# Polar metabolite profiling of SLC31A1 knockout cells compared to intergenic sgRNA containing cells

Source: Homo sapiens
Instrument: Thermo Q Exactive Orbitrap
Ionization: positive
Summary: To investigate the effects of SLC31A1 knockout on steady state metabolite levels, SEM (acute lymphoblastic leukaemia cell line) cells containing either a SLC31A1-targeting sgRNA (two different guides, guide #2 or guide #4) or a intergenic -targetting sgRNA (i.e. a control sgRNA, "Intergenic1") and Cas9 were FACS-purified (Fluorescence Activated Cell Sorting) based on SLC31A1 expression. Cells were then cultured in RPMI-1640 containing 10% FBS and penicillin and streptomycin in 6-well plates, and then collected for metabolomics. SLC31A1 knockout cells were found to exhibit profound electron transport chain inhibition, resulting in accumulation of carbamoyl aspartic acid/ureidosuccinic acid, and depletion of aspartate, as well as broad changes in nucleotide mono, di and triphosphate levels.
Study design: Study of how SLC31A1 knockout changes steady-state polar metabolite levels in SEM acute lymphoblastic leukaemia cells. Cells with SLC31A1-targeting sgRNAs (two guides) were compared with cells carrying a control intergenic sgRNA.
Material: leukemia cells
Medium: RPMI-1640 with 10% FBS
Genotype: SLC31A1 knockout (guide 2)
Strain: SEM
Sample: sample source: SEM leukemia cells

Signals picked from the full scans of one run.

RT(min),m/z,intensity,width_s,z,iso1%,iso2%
0.28,85.076,1.3e6,6,-,-,-
0.30,171.113,3.8e6,16,-,-,-
0.41,118.086,2.2e6,12,-,-,-
0.65,171.113,3.8e6,17,-,-,-
0.77,171.113,3.9e6,7,-,-,-
0.89,118.086,2.4e6,33,-,-,-
0.89,237.196,1.4e6,75,-,-,-
1.02,171.113,3.8e6,9,-,-,-
1.16,118.086,2.5e6,15,-,-,-
1.18,171.113,3.8e6,10,-,-,-
1.30,171.113,3.9e6,10,-,-,-
1.32,118.086,2.5e6,10,-,-,-
1.52,904.589,4.4e6,10,1,49,25
1.52,790.559,4.0e6,15,1,47,49
1.52,627.533,2.0e6,8,1,39,-
1.52,902.392,1.6e6,8,1,52,19
1.52,838.558,1.5e6,12,1,47,-
1.52,836.542,1.2e6,12,1,56,-
1.54,676.300,2.3e6,9,1,29,-
1.56,674.285,3.8e6,9,1,35,-
1.56,750.539,2.3e6,20,1,41,-
1.56,838.627,2.2e6,20,1,49,-
1.56,724.525,1.9e6,23,1,52,-
1.56,658.291,1.4e6,9,1,30,-
1.56,637.304,1.2e6,9,1,51,-
1.58,391.284,1.7e7,10,1,25,-
1.58,834.598,1.1e7,16,1,50,-
1.58,832.583,8.9e6,15,1,59,-
1.58,149.023,8.8e6,10,1,10,-
1.58,836.612,6.4e6,15,-,-,-
1.58,768.550,5.8e6,23,1,51,-
1.58,654.331,3.8e6,8,1,35,-
1.58,780.551,3.5e6,16,-,-,-
1.58,856.581,1.9e6,14,1,53,-
1.58,794.565,1.9e6,21,1,56,-
1.58,792.587,1.7e6,16,-,-,-
1.58,854.567,1.5e6,12,1,56,-
1.58,672.270,1.3e6,8,1,33,-
1.58,371.315,1.3e6,9,-,-,-
1.60,786.598,4.5e7,21,1,49,-
1.60,810.598,2.2e7,18,1,50,-
1.60,808.583,2.2e7,17,1,51,-
1.60,758.567,1.7e7,20,1,47,-
1.60,782.567,1.1e7,17,1,48,-
1.60,806.567,9.9e6,16,1,53,-
1.60,784.582,9.6e6,18,1,51,-
1.60,734.567,8.9e6,23,1,42,-
1.60,744.552,4.0e6,23,-,-,-
1.60,84.508,3.5e6,22,-,-,-
1.60,794.603,3.4e6,18,1,49,-
1.60,730.537,3.0e6,17,1,47,-
1.60,766.535,2.9e6,20,1,50,-
1.60,768.587,2.8e6,17,1,45,-
1.60,87.399,2.2e6,21,-,-,-
1.60,756.551,2.0e6,17,1,52,-
1.60,312.326,1.9e6,9,-,-,-
1.60,84.620,1.6e6,21,-,-,-
1.60,797.622,1.5e6,16,1,37,15
1.60,87.623,1.4e6,19,-,-,-
1.60,704.522,1.3e6,17,1,46,-
1.60,804.551,1.2e6,15,1,54,-
1.60,81.394,1.2e6,18,-,-,-
1.62,164.079,1.5e7,5,1,5,-
1.62,774.598,4.3e6,22,1,48,-
1.62,772.582,4.2e6,21,1,58,-
1.62,766.571,2.2e6,20,1,55,-
1.62,119.068,1.5e6,3,-,-,-
1.62,279.159,1.4e6,29,-,-,-
1.64,150.063,4.5e7,5,-,-,-
1.64,732.552,2.4e7,20,1,44,-
1.64,105.033,1.3e7,5,-,-,-
1.64,706.536,5.9e6,21,1,46,-
1.64,184.073,5.3e6,21,-,-,-
1.64,837.616,3.2e6,18,-,-,-
1.64,77.038,2.3e6,5,-,-,-
1.64,744.588,1.7e6,20,-,-,-
1.64,781.555,1.6e6,16,-,-,-
1.64,800.613,1.3e6,18,-,-,-
1.66,760.582,7.2e7,22,1,45,14
1.66,788.613,3.4e7,24,1,45,-
1.66,399.250,9.1e6,14,1,18,-
1.66,746.604,3.8e6,24,-,-,-
1.66,752.556,3.7e6,24,1,43,-
1.66,814.629,2.9e6,23,1,42,-
1.66,796.618,2.6e6,21,-,-,-
1.66,718.536,1.8e6,23,1,48,-
1.66,745.555,1.7e6,25,-,-,-
1.66,701.556,1.6e6,18,-,-,-
1.68,163.075,1.6e8,19,-,-,-
1.68,343.153,4.6e7,16,1,22,3
1.68,393.285,2.3e7,16,1,22,3
1.68,360.180,1.7e7,18,1,21,4
1.68,149.052,3.6e6,14,-,-,-
1.68,718.572,2.6e6,22,1,47,-
1.68,303.231,2.5e6,21,-,-,-
1.68,796.581,1.3e6,20,-,-,-
1.68,305.247,1.2e6,23,-,-,-
1.70,703.573,1.6e7,23,1,46,12
1.70,77.038,4.9e6,5,-,-,-
1.70,770.563,1.6e6,21,-,-,-
1.70,352.159,1.4e6,13,-,-,-
1.71,376.259,1.6e7,15,1,21,3
1.71,746.567,8.4e6,24,1,49,17
1.71,106.036,1.7e6,7,-,-,-
1.71,466.174,1.3e6,14,-,-,-
1.73,205.159,6.4e6,22,1,19,-
1.73,284.221,2.1e6,24,-,-,-
1.73,813.681,1.9e6,29,1,62,-
1.73,387.192,1.5e6,16,1,26,-
1.75,315.122,2.2e8,16,1,20,2
1.75,332.149,1.2e8,17,1,20,3
1.75,442.037,1.9e7,11,1,18,8
1.75,474.009,8.3e6,13,1,25,16
1.75,790.620,4.5e6,24,-,-,-
1.75,321.242,2.4e6,16,1,25,-
1.75,747.607,2.1e6,21,-,-,-
1.75,862.624,1.3e6,22,-,-,-
1.77,149.060,8.0e8,18,1,11,-
1.77,105.033,2.8e7,10,1,7,-
1.77,77.038,5.6e6,7,1,9,-
1.77,470.068,3.3e6,11,1,17,-
1.77,406.999,1.7e6,11,1,27,-
1.79,118.065,5.4e7,19,1,9,-
1.79,233.153,2.4e6,19,-,-,-
1.79,319.226,2.0e6,15,-,-,-
1.79,267.195,1.3e6,21,-,-,-
1.79,446.992,1.3e6,9,-,-,-
1.81,311.185,5.6e6,10,1,18,-
1.81,265.179,3.7e6,16,1,14,-
1.81,207.174,3.1e6,25,-,-,-
1.81,149.107,2.7e6,14,1,12,-
1.81,218.138,1.6e6,11,-,-,-
1.81,282.206,1.3e6,17,-,-,-
1.81,149.010,1.3e6,16,-,-,-
1.81,101.060,1.3e6,18,-,-,-
1.83,149.066,5.9e6,13,-,-,-
1.83,149.064,5.4e6,10,-,-,-
1.83,260.164,5.1e6,15,1,22,-
1.83,337.104,2.9e6,24,1,25,-
1.83,149.013,2.0e6,9,-,-,-
1.83,524.371,1.7e6,22,-,-,-
1.83,149.070,1.2e6,13,-,-,-
1.85,149.066,5.2e6,10,-,-,-
1.85,149.068,2.2e6,15,-,-,-
1.85,315.195,1.3e6,21,-,-,-
1.87,239.128,8.9e6,11,1,14,-
1.91,228.196,3.7e6,23,1,13,-
1.91,317.211,1.3e6,17,-,-,-
1.94,211.096,1.2e7,8,1,11,-
1.94,264.078,8.7e6,9,1,13,29
1.94,251.185,2.0e6,9,1,16,-
1.94,378.987,1.9e6,10,1,16,-
1.96,356.013,1.3e6,10,-,-,-
1.96,114.037,1.2e6,8,-,-,-
1.98,160.043,1.6e7,8,1,7,5
1.98,335.106,1.6e7,8,1,17,-
2.00,176.071,9.5e6,8,1,10,-
2.00,250.063,1.7e6,9,1,18,28
2.00,357.087,1.6e6,9,1,19,-
2.00,170.117,1.4e6,12,-,-,-
2.04,124.087,5.4e6,5,-,-,-
2.08,226.180,2.2e7,8,1,14,1
2.08,244.191,8.3e6,8,1,13,-
2.08,198.185,1.8e6,8,1,12,-
2.08,180.175,1.4e6,8,-,-,-
2.14,135.102,2.9e6,7,-,-,-
2.14,252.069,2.1e6,8,1,15,-
2.14,236.047,1.3e6,9,1,13,35
2.16,459.067,1.6e7,9,1,23,8
2.16,124.087,3.6e6,5,-,-,-
2.19,212.164,2.9e6,7,1,13,-
2.23,192.159,2.3e7,7,1,10,1
2.23,222.031,5.2e6,6,1,12,34
2.23,427.095,1.8e6,7,1,20,-
2.23,174.149,1.4e6,8,-,-,-
2.25,239.148,7.0e6,6,1,11,5
2.25,239.139,4.4e6,123,1,14,3
2.25,445.051,2.9e6,7,1,19,10
2.25,302.196,2.2e6,6,1,14,-
2.25,198.149,1.3e6,6,-,-,-
2.29,171.113,6.5e6,22,-,-,-
2.31,178.123,1.4e6,80,-,-,-
2.35,195.123,1.3e7,12,1,8,-
2.37,114.091,4.2e6,12,1,7,-
2.41,171.113,8.0e6,7,-,-,-
2.41,167.081,4.0e6,6,-,-,-
2.45,239.066,3.7e6,16,1,11,-
2.46,167.081,4.4e6,5,1,9,-
2.48,171.113,8.4e6,5,-,-,-
2.48,181.026,3.9e6,10,1,5,-
2.48,172.133,3.9e6,8,1,10,-
2.48,222.052,1.2e6,10,-,-,-
2.56,127.039,3.3e6,13,1,6,-
2.60,151.096,5.1e6,6,-,-,-
2.66,151.096,6.0e6,7,1,7,-
2.78,149.060,5.5e6,13,-,-,-
2.85,202.180,1.3e6,19,1,11,-
2.89,171.113,8.8e6,24,-,-,-
2.93,84.044,5.2e6,5,1,5,-
2.93,227.066,1.9e6,13,1,11,-
